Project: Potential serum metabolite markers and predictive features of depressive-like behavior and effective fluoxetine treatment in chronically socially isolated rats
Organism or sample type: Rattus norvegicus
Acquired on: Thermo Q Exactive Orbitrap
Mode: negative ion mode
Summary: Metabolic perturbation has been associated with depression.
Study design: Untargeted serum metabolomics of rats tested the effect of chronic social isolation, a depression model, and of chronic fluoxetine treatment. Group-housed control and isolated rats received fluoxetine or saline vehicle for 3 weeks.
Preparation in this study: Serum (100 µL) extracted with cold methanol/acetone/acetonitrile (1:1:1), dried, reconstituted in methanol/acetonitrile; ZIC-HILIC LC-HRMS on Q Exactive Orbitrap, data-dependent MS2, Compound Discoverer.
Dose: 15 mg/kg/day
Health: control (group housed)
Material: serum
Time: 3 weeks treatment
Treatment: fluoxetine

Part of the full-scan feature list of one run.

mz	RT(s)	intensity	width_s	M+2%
104.036	230	2.5e4	13	-
203.998	233	4.4e5	16	4
230.013	233	3.0e5	19	4
244.063	233	2.3e5	16	-
212.042	233	1.7e5	19	-
274.074	233	1.4e5	16	-
144.068	233	8.6e4	19	-
257.078	233	8.1e4	13	-
181.019	233	7.2e4	32	-
251.052	233	6.8e4	13	-
243.067	233	5.5e4	16	-
314.109	233	5.3e4	13	-
170.047	233	3.8e4	16	-
150.036	233	3.5e4	16	-
304.084	233	2.4e4	16	-
196.054	233	2.3e4	16	-
886.553	233	1.8e4	36	-
193.051	233	1.8e4	23	-
357.082	233	1.8e4	16	-
275.114	233	1.4e4	26	-
173.047	233	9.5e3	36	-
143.036	233	9.4e3	19	-
186.046	237	5.2e5	16	32
216.056	237	4.9e5	26	34
88.041	237	3.5e5	10	-
91.004	237	3.3e5	23	-
277.073	237	3.1e5	19	-
246.067	237	2.4e5	26	33
202.073	237	1.2e5	13	-
204.088	237	1.0e5	13	-
115.022	237	8.8e4	23	-
248.922	237	8.8e4	23	-
85.030	237	7.5e4	16	-
248.077	237	7.4e4	13	-
279.027	237	7.4e4	23	-
320.073	237	6.9e4	13	-
276.077	237	6.7e4	19	-
214.881	237	5.6e4	19	-
307.084	237	5.5e4	16	-
240.902	237	5.0e4	22	-
